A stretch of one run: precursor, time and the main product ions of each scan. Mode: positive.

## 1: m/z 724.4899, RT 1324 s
picco 439.2038 int. 236
picco 440.2065 int. 81
picco 495.2663 int. 778
picco 496.2699 int. 300
picco 497.2751 int. 47
picco 551.3281 int. 310
picco 552.3307 int. 139
picco 553.3358 int. 38
picco 607.3896 int. 100
picco 608.3939 int. 52
picco 663.4528 int. 904
picco 664.4561 int. 462
picco 665.4586 int. 123
picco 685.4346 int. 1000
picco 686.4374 int. 188

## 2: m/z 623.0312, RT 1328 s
picco 115.0865 int. 395
picco 125.9912 int. 133
picco 269.9381 int. 156
picco 289.9435 int. 148
picco 331.9574 int. 246
picco 393.9701 int. 410
picco 413.9768 int. 229
picco 415.9717 int. 176
picco 455.9872 int. 278
picco 475.9942 int. 313
picco 477.9899 int. 343
picco 540.0078 int. 762
picco 558.0205 int. 226
picco 623.0316 int. 1000

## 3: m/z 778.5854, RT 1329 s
picco 114.1275 int. 34
picco 116.1432 int. 1000
picco 117.1461 int. 105
picco 118.0851 int. 47
picco 118.1224 int. 35
picco 198.9746 int. 109

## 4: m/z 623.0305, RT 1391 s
picco 115.0861 int. 105
picco 125.9910 int. 66
picco 227.9262 int. 66
picco 248.9798 int. 71
picco 267.9402 int. 64
picco 269.9369 int. 113
picco 274.9303 int. 56
picco 287.9485 int. 81
picco 289.9441 int. 171
picco 290.9270 int. 83
picco 291.9389 int. 109
picco 311.9480 int. 67
picco 331.9536 int. 247
picco 333.9484 int. 116
picco 351.9595 int. 161
picco 353.9547 int. 103
picco 393.9712 int. 394
picco 395.9678 int. 71
picco 413.9763 int. 217
picco 415.9738 int. 242
picco 455.9877 int. 257
picco 457.9828 int. 75
picco 475.9946 int. 308
picco 477.9902 int. 416
picco 540.0062 int. 719
picco 541.0103 int. 116
picco 558.0169 int. 304
picco 623.0326 int. 1000

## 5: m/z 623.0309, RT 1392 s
picco 115.0859 int. 102
picco 125.9911 int. 62
picco 168.0018 int. 61
picco 269.9369 int. 133
picco 274.9336 int. 65
picco 289.9432 int. 141
picco 290.9269 int. 89
picco 291.9388 int. 78
picco 311.9482 int. 73
picco 329.9579 int. 66
picco 331.9537 int. 230
picco 333.9509 int. 71
picco 349.9640 int. 65
picco 351.9604 int. 186
picco 353.9535 int. 90
picco 373.9648 int. 65
picco 393.9715 int. 360
picco 395.9657 int. 81
picco 413.9771 int. 264
picco 415.9725 int. 198
picco 455.9867 int. 265
picco 457.9837 int. 91
picco 475.9936 int. 298
picco 477.9894 int. 412
picco 540.0064 int. 752
picco 541.0076 int. 102
picco 558.0172 int. 241
picco 623.0318 int. 1000

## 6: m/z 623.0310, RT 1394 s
picco 115.0862 int. 98
picco 125.9916 int. 91
picco 248.9797 int. 74
picco 267.9406 int. 71
picco 269.9374 int. 128
picco 274.9324 int. 77
picco 289.9428 int. 143
picco 290.9275 int. 98
picco 291.9369 int. 87
picco 311.9477 int. 76
picco 329.9586 int. 84
picco 331.9532 int. 224
picco 333.9480 int. 82
picco 351.9599 int. 204
picco 353.9546 int. 80
picco 373.9651 int. 84
picco 391.9771 int. 75
picco 393.9703 int. 398
picco 413.9768 int. 239
picco 415.9719 int. 203
picco 455.9882 int. 318
picco 457.9849 int. 91
picco 475.9926 int. 281
picco 477.9897 int. 426
picco 540.0051 int. 747
picco 541.0071 int. 75
picco 558.0171 int. 248
picco 623.0308 int. 1000

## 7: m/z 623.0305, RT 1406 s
picco 125.9913 int. 117
picco 186.9632 int. 88
picco 267.9400 int. 104
picco 269.9366 int. 171
picco 274.9318 int. 84
picco 287.9479 int. 101
picco 289.9432 int. 197
picco 290.9272 int. 124
picco 291.9390 int. 104
picco 311.9478 int. 126
picco 329.9579 int. 96
picco 331.9536 int. 342
picco 333.9500 int. 86
picco 351.9603 int. 249
picco 353.9560 int. 109
picco 373.9637 int. 118
picco 393.9707 int. 479
picco 395.9669 int. 87
picco 413.9778 int. 289
picco 415.9725 int. 266
picco 455.9885 int. 301
picco 457.9839 int. 86
picco 475.9937 int. 398
picco 477.9901 int. 552
picco 540.0065 int. 910
picco 541.0107 int. 114
picco 558.0174 int. 318
picco 623.0314 int. 1000

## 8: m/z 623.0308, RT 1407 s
picco 125.9909 int. 102
picco 267.9405 int. 60
picco 269.9370 int. 108
picco 274.9338 int. 64
picco 287.9465 int. 64
picco 289.9428 int. 138
picco 290.9277 int. 91
picco 291.9387 int. 100
picco 311.9476 int. 59
picco 329.9574 int. 72
picco 331.9539 int. 220
picco 333.9475 int. 60
picco 351.9602 int. 180
picco 352.9449 int. 61
picco 353.9556 int. 95
picco 373.9651 int. 68
picco 393.9702 int. 389
picco 395.9675 int. 64
picco 413.9764 int. 241
picco 415.9727 int. 184
picco 455.9875 int. 276
picco 457.9854 int. 74
picco 475.9935 int. 281
picco 477.9897 int. 409
picco 540.0060 int. 701
picco 541.0105 int. 87
picco 558.0178 int. 265
picco 623.0316 int. 1000

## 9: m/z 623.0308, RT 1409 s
picco 125.9912 int. 136
picco 267.9419 int. 89
picco 269.9366 int. 157
picco 274.9336 int. 94
picco 289.9434 int. 227
picco 290.9275 int. 119
picco 291.9377 int. 108
picco 309.9513 int. 94
picco 311.9468 int. 104
picco 329.9587 int. 114
picco 331.9541 int. 338
picco 333.9509 int. 105
picco 351.9605 int. 236
picco 353.9567 int. 132
picco 373.9641 int. 92
picco 393.9706 int. 515
picco 395.9682 int. 86
picco 413.9765 int. 343
picco 415.9715 int. 295
picco 455.9876 int. 341
picco 457.9841 int. 111
picco 475.9951 int. 416
picco 477.9899 int. 591
picco 478.9905 int. 86
picco 540.0070 int. 1000
picco 541.0124 int. 105
picco 558.0181 int. 381
picco 623.0316 int. 971

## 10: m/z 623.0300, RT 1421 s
picco 125.9908 int. 151
picco 269.9367 int. 140
picco 274.9319 int. 78
picco 287.9489 int. 104
picco 289.9426 int. 185
picco 290.9277 int. 140
picco 291.9384 int. 162
picco 309.9520 int. 80
picco 311.9468 int. 101
picco 329.9588 int. 102
picco 331.9536 int. 401
picco 333.9500 int. 125
picco 351.9602 int. 242
picco 352.9444 int. 96
picco 353.9554 int. 109
picco 373.9650 int. 93
picco 393.9706 int. 513
picco 395.9677 int. 93
picco 413.9770 int. 365
picco 415.9732 int. 272
picco 455.9875 int. 360
picco 457.9841 int. 123
picco 475.9946 int. 449
picco 477.9891 int. 569
picco 540.0061 int. 972
picco 541.0099 int. 121
picco 558.0157 int. 373
picco 623.0313 int. 1000

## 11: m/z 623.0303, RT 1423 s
picco 125.9913 int. 107
picco 186.9626 int. 83
picco 269.9366 int. 160
picco 274.9316 int. 85
picco 287.9465 int. 112
picco 289.9429 int. 199
picco 290.9272 int. 129
picco 291.9384 int. 115
picco 309.9504 int. 94
picco 311.9476 int. 109
picco 329.9583 int. 85
picco 331.9539 int. 326
picco 333.9478 int. 121
picco 349.9649 int. 79
picco 351.9601 int. 237
picco 353.9550 int. 101
picco 373.9644 int. 134
picco 393.9713 int. 579
picco 413.9766 int. 311
picco 415.9735 int. 264
picco 455.9872 int. 343
picco 457.9828 int. 124
picco 475.9938 int. 426
picco 477.9904 int. 524
picco 540.0067 int. 1000
picco 541.0093 int. 148
picco 558.0187 int. 390
picco 623.0312 int. 935

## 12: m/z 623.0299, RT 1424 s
picco 125.9908 int. 154
picco 267.9412 int. 89
picco 269.9371 int. 166
picco 274.9315 int. 105
picco 287.9470 int. 99
picco 289.9435 int. 198
picco 290.9274 int. 112
picco 291.9391 int. 99
picco 292.9237 int. 98
picco 311.9467 int. 106
picco 329.9593 int. 101
picco 331.9538 int. 332
picco 333.9492 int. 127
picco 351.9612 int. 251
picco 353.9565 int. 124
picco 373.9653 int. 124
picco 393.9713 int. 527
picco 395.9673 int. 102
picco 413.9788 int. 333
picco 415.9731 int. 299
picco 455.9875 int. 338
picco 457.9848 int. 116
picco 475.9942 int. 365
picco 477.9898 int. 580
picco 540.0071 int. 1000
picco 541.0098 int. 122
picco 558.0173 int. 354
picco 623.0328 int. 995

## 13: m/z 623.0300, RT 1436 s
picco 125.9915 int. 114
picco 186.9635 int. 77
picco 269.9376 int. 126
picco 274.9332 int. 66
picco 287.9461 int. 84
picco 289.9436 int. 127
picco 290.9278 int. 92
picco 291.9396 int. 87
picco 309.9510 int. 59
picco 311.9468 int. 79
picco 329.9597 int. 98
picco 331.9534 int. 226
picco 333.9500 int. 79
picco 351.9598 int. 169
picco 353.9561 int. 87
picco 391.9743 int. 64
picco 393.9698 int. 434
picco 395.9684 int. 81
picco 413.9764 int. 307
picco 415.9729 int. 227
picco 455.9879 int. 270
picco 457.9836 int. 87
picco 475.9944 int. 274
picco 477.9903 int. 459
picco 540.0067 int. 771
picco 541.0121 int. 95
picco 558.0175 int. 263
picco 623.0314 int. 1000

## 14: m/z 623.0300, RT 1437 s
picco 125.9912 int. 165
picco 186.9630 int. 73
picco 267.9417 int. 90
picco 269.9360 int. 152
picco 274.9318 int. 85
picco 287.9479 int. 99
picco 289.9426 int. 194
picco 290.9279 int. 118
picco 291.9379 int. 124
picco 311.9463 int. 127
picco 329.9578 int. 101
picco 331.9539 int. 312
picco 351.9605 int. 243
picco 352.9457 int. 81
picco 353.9560 int. 140
picco 373.9651 int. 81
picco 391.9756 int. 74
picco 393.9709 int. 528
picco 413.9776 int. 336
picco 415.9720 int. 293
picco 455.9882 int. 400
picco 457.9836 int. 112
picco 475.9943 int. 430
picco 477.9896 int. 549
picco 540.0075 int. 1000
picco 541.0089 int. 117
picco 558.0161 int. 352
picco 623.0324 int. 887

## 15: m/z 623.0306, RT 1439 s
picco 125.9920 int. 95
picco 186.9623 int. 89
picco 267.9413 int. 77
picco 269.9370 int. 164
picco 287.9488 int. 90
picco 289.9431 int. 221
picco 290.9279 int. 136
picco 291.9403 int. 134
picco 309.9503 int. 73
picco 311.9475 int. 104
picco 329.9587 int. 82
picco 331.9534 int. 273
picco 333.9479 int. 109
picco 351.9605 int. 213
picco 353.9556 int. 110
picco 373.9651 int. 77
picco 393.9698 int. 463
picco 395.9669 int. 102
picco 413.9773 int. 254
picco 415.9727 int. 223
picco 455.9875 int. 308
picco 457.9853 int. 118
picco 475.9948 int. 382
picco 477.9902 int. 527
picco 540.0070 int. 846
picco 541.0093 int. 99
picco 558.0178 int. 348
picco 623.0323 int. 1000

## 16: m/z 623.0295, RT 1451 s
picco 125.9912 int. 129
picco 269.9366 int. 181
picco 287.9476 int. 119
picco 289.9441 int. 155
picco 290.9274 int. 128
picco 291.9395 int. 151
picco 331.9541 int. 253
picco 349.9629 int. 114
picco 351.9589 int. 250
picco 393.9714 int. 423
picco 413.9802 int. 267
picco 415.9730 int. 264
picco 455.9897 int. 279
picco 475.9932 int. 371
picco 477.9900 int. 578
picco 540.0078 int. 823
picco 558.0175 int. 301
picco 623.0333 int. 1000

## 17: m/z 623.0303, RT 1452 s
picco 125.9911 int. 196
picco 269.9371 int. 157
picco 287.9483 int. 128
picco 289.9435 int. 183
picco 290.9260 int. 128
picco 291.9383 int. 153
picco 329.9566 int. 108
picco 331.9540 int. 256
picco 351.9596 int. 219
picco 353.9553 int. 137
picco 393.9717 int. 529
picco 395.9674 int. 115
picco 413.9769 int. 341
picco 415.9731 int. 205
picco 455.9879 int. 261
picco 475.9929 int. 302
picco 477.9906 int. 570
picco 540.0082 int. 836
picco 541.0136 int. 145
picco 558.0184 int. 284
picco 623.0318 int. 1000

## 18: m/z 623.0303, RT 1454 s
picco 125.9922 int. 98
picco 229.9214 int. 110
picco 269.9378 int. 150
picco 289.9438 int. 243
picco 290.9275 int. 198
picco 291.9373 int. 153
picco 311.9479 int. 96
picco 331.9543 int. 254
picco 333.9486 int. 142
picco 351.9611 int. 185
picco 353.9557 int. 146
picco 373.9634 int. 119
picco 393.9702 int. 628
picco 413.9778 int. 285
picco 415.9733 int. 263
picco 455.9877 int. 373
picco 457.9847 int. 139
picco 475.9955 int. 457
picco 477.9901 int. 534
picco 540.0070 int. 989
picco 558.0184 int. 412
picco 623.0311 int. 1000

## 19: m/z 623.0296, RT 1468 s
picco 125.9910 int. 174
picco 186.9622 int. 102
picco 269.9371 int. 171
picco 289.9422 int. 191
picco 290.9270 int. 135
picco 331.9543 int. 291
picco 351.9616 int. 262
picco 393.9713 int. 360
picco 413.9763 int. 222
picco 415.9728 int. 205
picco 455.9866 int. 327
picco 475.9917 int. 281
picco 477.9910 int. 372
picco 540.0057 int. 732
picco 558.0179 int. 232
picco 623.0325 int. 1000

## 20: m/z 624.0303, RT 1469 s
picco 331.9552 int. 27
picco 393.9716 int. 71
picco 413.9784 int. 31
picco 415.9744 int. 37
picco 455.9881 int. 42
picco 475.9943 int. 32
picco 477.9887 int. 38
picco 540.0076 int. 123
picco 558.0176 int. 36
picco 622.0289 int. 1000

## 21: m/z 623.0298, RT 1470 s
picco 125.9912 int. 110
picco 269.9378 int. 138
picco 287.9471 int. 113
picco 289.9427 int. 243
picco 290.9275 int. 96
picco 291.9390 int. 106
picco 311.9466 int. 94
picco 329.9571 int. 103
picco 331.9544 int. 265
picco 349.9648 int. 86
picco 351.9614 int. 182
picco 353.9560 int. 123
picco 393.9717 int. 440
picco 413.9769 int. 320
picco 415.9723 int. 241
picco 455.9891 int. 286
picco 475.9945 int. 251
picco 477.9909 int. 473
picco 540.0071 int. 648
picco 558.0182 int. 274
picco 623.0336 int. 1000

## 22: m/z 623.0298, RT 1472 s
picco 125.9904 int. 118
picco 269.9362 int. 156
picco 289.9431 int. 318
picco 290.9275 int. 143
picco 291.9392 int. 171
picco 311.9474 int. 190
picco 331.9535 int. 344
picco 333.9508 int. 117
picco 351.9606 int. 243
picco 373.9644 int. 148
picco 393.9709 int. 682
picco 413.9771 int. 381
picco 415.9720 int. 253
picco 455.9868 int. 328
picco 457.9833 int. 150
picco 475.9944 int. 361
picco 477.9894 int. 545
picco 540.0076 int. 861
picco 558.0175 int. 288
picco 623.0331 int. 1000

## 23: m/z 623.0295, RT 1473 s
picco 125.9920 int. 122
picco 269.9379 int. 130
picco 289.9427 int. 182
picco 329.9582 int. 142
picco 331.9541 int. 341
picco 351.9622 int. 212
picco 373.9641 int. 156
picco 393.9713 int. 483
picco 413.9780 int. 340
picco 415.9712 int. 248
picco 455.9897 int. 343
picco 475.9932 int. 321
picco 477.9898 int. 543
picco 540.0070 int. 1000
picco 541.0116 int. 170
picco 558.0181 int. 320
picco 623.0303 int. 997

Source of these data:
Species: Burkholderia cenocepacia
Instrument: impact II
Extract: ethyl acetate
Medium: M9 minimal medium
Method: positive mode, impact II
Strain: J2315
Dataset: 04142022 B.cenocepacia pigment specific metabolism
Accession: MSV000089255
